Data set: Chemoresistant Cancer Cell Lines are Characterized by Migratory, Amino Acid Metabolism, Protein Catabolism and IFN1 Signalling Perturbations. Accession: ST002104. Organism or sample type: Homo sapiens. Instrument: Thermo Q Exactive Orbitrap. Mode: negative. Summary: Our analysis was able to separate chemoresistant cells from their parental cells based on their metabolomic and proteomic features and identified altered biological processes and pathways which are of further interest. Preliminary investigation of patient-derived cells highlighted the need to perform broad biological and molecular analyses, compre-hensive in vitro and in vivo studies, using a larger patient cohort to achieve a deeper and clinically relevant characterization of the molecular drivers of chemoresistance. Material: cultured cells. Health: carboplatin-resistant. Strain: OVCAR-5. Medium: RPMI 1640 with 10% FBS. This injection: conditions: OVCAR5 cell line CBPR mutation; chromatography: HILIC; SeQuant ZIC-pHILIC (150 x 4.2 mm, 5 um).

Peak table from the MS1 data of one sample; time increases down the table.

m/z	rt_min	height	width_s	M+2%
207.0045	15.00	5.4e5	14	-
98.9700	15.00	4.4e5	23	-
563.7855	15.00	4.4e5	11	-
233.9964	15.00	4.2e5	8	-
547.8169	15.00	4.1e5	18	-
357.9740	15.00	4.0e5	11	-
198.9016	15.00	3.9e5	15	-
192.8849	15.00	3.7e5	24	-
488.6858	15.00	3.3e5	14	-
182.0221	15.00	3.1e5	5	-
92.0672	15.00	2.5e5	48	-
334.9443	15.00	2.3e5	10	-
429.9017	15.02	5.9e5	14	-
218.8777	15.02	5.9e5	24	-
501.8085	15.02	5.3e5	16	-
134.8510	15.02	5.1e5	6	-
132.8779	15.02	5.1e5	25	-
96.9778	15.02	4.8e5	17	-
156.8775	15.03	7.0e5	34	-
486.6641	15.03	2.6e5	10	-
195.8107	15.05	1.8e6	4	-
214.8363	15.05	1.6e6	49	-
160.8418	15.05	1.5e6	4	-
162.8389	15.05	1.5e6	6	-
199.8047	15.05	1.0e6	5	-
238.8633	15.05	6.9e5	34	-
131.0348	15.05	6.8e5	20	-
494.6763	15.05	5.6e5	26	-
87.0085	15.05	4.8e5	35	-
557.7693	15.05	4.7e5	13	-
495.8739	15.05	4.2e5	10	-
101.0605	15.05	4.1e5	10	-
500.6347	15.05	2.4e5	6	-
270.8454	15.06	1.6e6	50	-
398.8399	15.06	1.4e6	44	-
324.7619	15.06	1.1e6	28	-
540.6269	15.06	2.8e5	21	-
268.8157	15.06	2.4e5	18	-
446.6712	15.06	2.3e5	7	-
270.8125	15.06	2.3e5	8	-
274.8394	15.08	1.0e6	47	-
492.6792	15.08	8.3e5	20	-
92.9226	15.08	7.2e5	29	-
548.6411	15.08	6.2e5	23	-
484.6661	15.08	5.5e5	9	-
552.6355	15.08	5.3e5	13	-
96.9631	15.08	3.8e5	4	-
214.8944	15.08	3.0e5	20	-
144.9811	15.08	2.4e5	6	-
432.7234	15.09	7.2e5	32	-
534.6698	15.09	5.2e5	46	-
654.6061	15.09	3.9e5	7	-
276.8362	15.09	3.1e5	27	-
112.9854	15.11	2.3e6	38	-
92.9244	15.11	1.2e6	34	-
171.0061	15.11	6.1e5	11	-
588.6358	15.11	5.6e5	11	-
368.7483	15.11	3.8e5	11	-
430.7256	15.11	3.7e5	13	-
399.7667	15.11	3.6e5	9	-
283.2639	15.11	3.3e5	12	-
199.1336	15.11	3.2e5	7	-
396.8424	15.12	2.6e6	48	-
272.8423	15.12	2.0e6	48	-
234.8686	15.12	1.9e6	51	-
330.7534	15.12	8.8e5	26	-
356.8234	15.12	5.6e5	36	-
457.7254	15.12	4.5e5	7	-
592.6280	15.12	3.9e5	12	-
542.7269	15.12	2.4e5	6	-
490.6821	15.14	9.4e5	15	-
294.8244	15.14	7.6e5	48	-
607.0773	15.14	7.2e5	9	-
550.6381	15.14	6.9e5	33	-
428.7451	15.14	4.4e5	10	-
594.6493	15.14	3.8e5	8	-
574.6654	15.14	3.5e5	6	-
424.7398	15.14	3.2e5	8	-
236.8657	15.15	2.0e6	49	-
146.0537	15.15	1.8e6	32	-
530.6739	15.15	8.4e5	36	-
292.8273	15.15	7.2e5	27	-
239.1231	15.15	4.8e5	26	-
702.6101	15.15	4.7e5	5	-
542.6245	15.15	4.4e5	13	-
418.7641	15.15	4.4e5	11	-
352.7831	15.15	4.1e5	21	-
350.7857	15.15	4.0e5	5	-
289.9689	15.15	3.7e5	5	-
180.9043	15.15	3.4e5	22	-
704.6090	15.15	3.3e5	7	-
501.7243	15.15	3.3e5	12	-
544.7267	15.15	3.1e5	5	-
376.7618	15.17	8.2e5	12	-
196.8700	15.17	6.9e5	15	-
533.7117	15.17	5.0e5	12	-
330.8278	15.17	4.6e5	10	-
417.7661	15.17	4.3e5	10	-
267.9871	15.17	4.2e5	5	-
423.7417	15.17	4.1e5	9	-
370.7865	15.17	3.7e5	7	-
429.7444	15.17	3.7e5	8	-
126.9978	15.18	1.3e6	49	-
686.0148	15.18	8.8e5	13	-
481.7279	15.18	5.2e5	15	-
366.7515	15.18	4.8e5	33	-
590.6846	15.18	4.1e5	6	-
152.8899	15.18	3.6e5	7	-
707.9967	15.18	2.7e5	6	-
606.0736	15.20	2.5e6	16	-
312.7872	15.20	1.9e6	38	-
628.0550	15.20	1.8e6	15	-
210.0282	15.20	1.4e6	10	-
203.0092	15.20	6.9e5	33	-
458.7907	15.20	4.3e5	5	-
743.9729	15.20	4.2e5	9	-
545.7253	15.20	3.3e5	8	-
192.8667	15.20	2.8e5	20	-
232.0102	15.21	6.5e5	9	-
547.7264	15.21	4.6e5	6	-
529.7338	15.21	4.5e5	9	-
479.7313	15.21	4.4e5	8	-
92.9374	15.21	4.1e5	33	-
534.7096	15.21	3.9e5	5	-
132.9255	15.21	3.7e5	12	-
484.7982	15.21	3.1e5	6	-
367.7920	15.21	2.4e5	8	-
374.7647	15.23	1.0e6	31	-
302.5333	15.23	9.1e5	15	-
320.8004	15.23	8.7e5	36	-
415.7972	15.23	4.9e5	10	-
216.0122	15.23	4.7e5	6	-
294.9199	15.23	3.6e5	5	-
400.8397	15.23	3.5e5	20	-
354.7817	15.23	3.1e5	13	-
247.0390	15.24	8.7e5	12	-
441.7679	15.24	6.7e5	26	-
426.7664	15.24	4.1e5	10	-
435.8221	15.24	3.7e5	6	-
194.0044	15.26	1.2e6	10	-
271.9259	15.26	9.1e5	7	-
137.0404	15.26	8.4e5	9	-
391.7940	15.26	6.5e5	23	-
252.9469	15.26	4.7e5	31	-
327.8882	15.26	4.1e5	10	-
211.9705	15.27	1.9e6	9	-
90.0276	15.27	1.1e6	60	-
259.9760	15.27	1.1e6	8	-
97.9776	15.27	8.1e5	32	-
213.9674	15.27	7.0e5	13	-
249.9442	15.27	6.8e5	9	-
317.9350	15.27	5.5e5	8	-
329.8850	15.27	4.4e5	6	-
357.9278	15.27	3.8e5	5	-
470.7462	15.27	3.7e5	9	-
145.9784	15.27	3.7e5	19	-
401.8366	15.27	3.5e5	8	-
284.8711	15.27	3.3e5	10	-
296.8246	15.27	3.0e5	22	-
154.0119	15.29	2.6e6	10	-
269.9291	15.29	1.4e6	10	-
251.9630	15.29	8.0e5	9	-
134.8758	15.29	5.8e5	19	-
299.9687	15.29	5.2e5	9	-
309.9214	15.29	4.7e5	5	-
824.7234	15.29	4.6e5	13	-
152.8770	15.29	4.1e5	16	-
201.8925	15.29	4.0e5	15	-
252.8452	15.29	3.8e5	24	-
162.9673	15.29	3.8e5	8	-
394.7618	15.29	3.6e5	12	-
131.0460	15.30	2.4e6	10	-
214.0483	15.30	1.4e6	11	-
247.9471	15.30	8.3e5	10	-
191.9856	15.30	8.0e5	12	-
504.7581	15.30	6.0e5	8	-
365.9405	15.30	5.5e5	7	-
600.6408	15.30	5.4e5	27	-
500.7547	15.30	4.4e5	8	-
405.9331	15.30	4.0e5	7	-
140.9392	15.30	3.9e5	8	-
193.0204	15.30	3.3e5	7	-
349.8541	15.30	3.1e5	10	-
133.0333	15.32	6.3e5	7	-
517.7481	15.32	5.3e5	21	-
153.0279	15.32	5.1e5	10	-
495.8050	15.32	3.8e5	9	-
189.0045	15.33	7.8e5	10	-
295.9065	15.33	5.9e5	12	-
375.8926	15.33	5.3e5	7	-
428.8089	15.33	4.6e5	16	-
575.7434	15.35	7.4e5	5	-
474.8181	15.35	5.0e5	6	-
834.6782	15.35	4.7e5	10	-
470.8069	15.35	3.4e5	7	-
446.7726	15.37	1.5e6	24	-
387.8158	15.37	1.3e6	6	-
394.7897	15.37	6.8e5	28	-
443.7654	15.37	6.6e5	15	-
612.7169	15.37	6.1e5	21	-
582.6753	15.37	6.0e5	19	-
546.7259	15.37	4.8e5	21	-
493.7807	15.38	1.2e6	14	-
444.7754	15.38	9.2e5	8	-
522.7592	15.38	8.3e5	19	-
503.7328	15.38	7.5e5	16	-
363.8141	15.38	7.2e5	25	-
157.9599	15.38	5.4e5	10	-
165.9731	15.38	5.0e5	6	-
529.7342	15.38	4.8e5	6	-
547.7281	15.38	4.7e5	12	-
514.7750	15.38	4.1e5	10	-
192.8849	15.38	4.1e5	13	-
242.8784	15.40	2.1e6	31	-
568.7254	15.40	2.1e6	21	-
464.7611	15.40	1.9e6	29	-
178.9072	15.40	1.5e6	49	-
148.9796	15.40	1.0e6	15	-
542.6821	15.40	6.2e5	32	-
367.8813	15.40	6.2e5	16	-
544.7251	15.40	6.0e5	7	-
564.7127	15.40	5.1e5	26	-
361.8049	15.40	4.3e5	10	-
470.7465	15.40	4.2e5	9	-
167.0322	15.40	4.0e5	32	-
479.7310	15.40	3.8e5	6	-
387.7909	15.40	2.8e5	6	-
369.7884	15.41	1.0e6	10	-
466.7676	15.41	1.0e6	22	-
636.6965	15.41	9.2e5	17	-
415.7964	15.41	8.3e5	11	-
672.6947	15.41	8.0e5	17	-
572.7316	15.41	6.7e5	9	-
199.8954	15.41	6.0e5	29	-
690.6598	15.41	5.3e5	19	-
626.6837	15.43	1.4e6	10	-
417.7936	15.43	1.4e6	25	-
566.7293	15.43	1.1e6	22	-
644.6523	15.43	1.0e6	27	-
382.8117	15.43	6.5e5	26	-
720.6998	15.43	6.4e5	16	-
548.6411	15.43	6.3e5	7	-
368.7894	15.43	6.0e5	7	-
388.7867	15.43	5.8e5	26	-
417.7665	15.43	5.6e5	15	-
684.6439	15.43	5.5e5	11	-
577.7077	15.43	5.2e5	9	-
458.7488	15.43	5.1e5	30	-
446.7450	15.43	4.3e5	12	-
426.7655	15.43	4.2e5	11	-
552.6353	15.43	4.2e5	10	-
549.7306	15.43	4.1e5	6	-
522.7192	15.44	1.8e6	30	47
437.7903	15.44	1.5e6	17	-
436.7924	15.44	1.3e6	23	-
499.7551	15.44	1.0e6	17	-
438.7891	15.44	9.0e5	11	-
628.6833	15.44	8.4e5	16	-
505.7298	15.44	7.1e5	9	-
676.6895	15.44	6.8e5	7	-
548.7304	15.44	6.6e5	19	-
738.6643	15.44	6.4e5	14	-
476.7124	15.44	5.4e5	31	-
734.6476	15.44	5.3e5	18	-
640.6328	15.44	4.6e5	7	-
472.7448	15.44	4.5e5	17	-
595.7382	15.44	4.5e5	9	-
594.6497	15.44	4.2e5	6	-
469.7475	15.44	3.1e5	7	-
424.7672	15.46	2.6e6	29	-
356.7987	15.46	2.2e6	26	-
520.7211	15.46	2.2e6	27	-
414.7574	15.46	2.1e6	30	-
176.9100	15.46	2.0e6	54	-
416.7537	15.46	1.8e6	28	-
354.8018	15.46	1.8e6	29	-
530.7308	15.46	1.6e6	26	-
413.7874	15.46	1.3e6	18	-
536.6912	15.46	1.2e6	29	-
358.7949	15.46	1.2e6	23	-
578.6786	15.46	1.2e6	16	-
495.7483	15.46	1.1e6	14	-
498.7582	15.46	1.1e6	23	-
532.6716	15.46	1.0e6	31	-
596.6463	15.46	9.8e5	16	-
262.8417	15.46	9.7e5	16	-
475.7526	15.46	9.5e5	16	-
504.7300	15.46	9.2e5	8	-
624.6878	15.46	8.3e5	7	-
740.6623	15.46	8.1e5	17	-
470.7191	15.46	7.2e5	31	-
496.7479	15.46	7.0e5	11	-
618.7296	15.46	7.0e5	26	-
476.7513	15.46	6.7e5	22	-
434.7207	15.46	6.5e5	30	-
472.8220	15.46	6.2e5	20	-
497.7554	15.46	6.0e5	19	-
590.6303	15.46	5.9e5	10	-
519.7515	15.46	5.8e5	21	-
467.7682	15.46	5.7e5	17	-
630.6879	15.46	5.7e5	14	-
390.7826	15.46	5.4e5	14	-
397.7696	15.46	5.3e5	7	-
477.7203	15.46	4.9e5	6	-
116.9513	15.46	4.7e5	30	-
556.7149	15.46	4.4e5	12	-
158.9373	15.46	4.3e5	17	-
702.6111	15.46	4.0e5	11	-
152.8898	15.46	4.0e5	6	-
532.7756	15.46	4.0e5	12	-
473.7531	15.46	3.9e5	8	-
305.8591	15.46	3.5e5	8	-
538.6871	15.47	2.3e6	30	-
526.7376	15.47	2.3e6	27	-
136.9144	15.47	2.1e6	36	-
540.6844	15.47	1.8e6	16	-
472.7157	15.47	1.6e6	14	-
588.6896	15.47	1.6e6	21	-
570.7230	15.47	1.5e6	15	-
412.7888	15.47	1.4e6	9	-
465.7700	15.47	1.1e6	14	-
383.8096	15.47	1.0e6	20	-
450.7510	15.47	1.0e6	7	-
518.7244	15.47	9.8e5	29	-
598.6435	15.47	9.4e5	32	-
452.7485	15.47	8.4e5	21	-
354.8288	15.47	7.9e5	30	-
638.6353	15.47	6.7e5	26	-
604.7277	15.47	6.3e5	18	-
370.7866	15.47	5.8e5	6	-
656.6014	15.47	5.5e5	6	-
586.6925	15.49	2.2e6	27	-
478.7320	15.49	1.9e6	29	-
412.7618	15.49	1.5e6	27	-
308.8501	15.49	1.5e6	22	-
584.6966	15.49	1.2e6	26	-
392.7931	15.49	1.1e6	28	-
407.8122	15.49	1.1e6	18	-
474.7533	15.49	9.4e5	19	-
423.7698	15.49	8.3e5	18	-
448.7953	15.49	8.2e5	25	-
442.7668	15.49	8.0e5	16	-
389.7846	15.49	7.9e5	13	-
646.6492	15.49	7.7e5	29	-
516.7058	15.49	7.2e5	15	-
427.7470	15.49	6.7e5	21	-
411.7907	15.49	6.5e5	18	-
636.6389	15.49	6.3e5	16	-
534.7093	15.49	6.0e5	12	-
543.7570	15.49	5.7e5	13	-
642.6564	15.49	5.4e5	14	-
500.7226	15.49	4.6e5	5	-
750.6148	15.49	4.5e5	6	-
487.7675	15.49	4.5e5	5	-
574.7427	15.50	2.6e6	21	-
300.8371	15.50	2.2e6	26	-
416.7952	15.50	1.9e6	12	-
634.6983	15.50	1.7e6	27	-
393.7909	15.50	1.4e6	18	-
451.7500	15.50	1.2e6	12	-
474.7134	15.50	1.1e6	31	-
494.7483	15.50	1.1e6	5	-
580.6763	15.50	9.9e5	8	-
692.6577	15.50	9.1e5	24	-
359.8069	15.50	8.1e5	16	-
414.7858	15.50	6.8e5	23	-
484.7232	15.50	6.6e5	31	-
542.7612	15.50	5.8e5	16	-
554.7591	15.50	5.6e5	20	-
552.7360	15.50	5.5e5	8	-
576.6806	15.50	5.0e5	10	-
510.7067	15.50	4.7e5	6	-
558.7126	15.50	4.1e5	7	-
226.9232	15.50	4.1e5	11	-
504.7608	15.50	3.5e5	6	-
460.7668	15.52	2.2e6	29	-
181.9657	15.52	2.0e6	8	-
366.8086	15.52	1.7e6	23	-
616.7322	15.52	1.5e6	21	-
632.7016	15.52	1.4e6	22	-
114.9542	15.52	1.2e6	31	-
492.7818	15.52	1.0e6	5	-
506.7543	15.52	9.1e5	19	-
674.6924	15.52	8.1e5	26	-
471.7452	15.52	7.6e5	24	-
435.7919	15.52	7.6e5	26	-
386.8176	15.52	7.6e5	12	-
490.7721	15.52	7.5e5	17	-
360.8054	15.52	6.7e5	13	-
550.7387	15.52	6.6e5	9	-
459.7929	15.52	6.4e5	21	-
447.7433	15.52	6.0e5	28	-
221.9582	15.52	5.9e5	9	-
521.7594	15.52	5.5e5	11	-
557.7132	15.52	5.5e5	12	-
694.6547	15.52	5.4e5	25	-
556.7763	15.53	2.3e6	19	-
431.8152	15.53	2.0e6	6	-
508.7725	15.53	1.9e6	26	-
440.7982	15.53	1.8e6	20	-
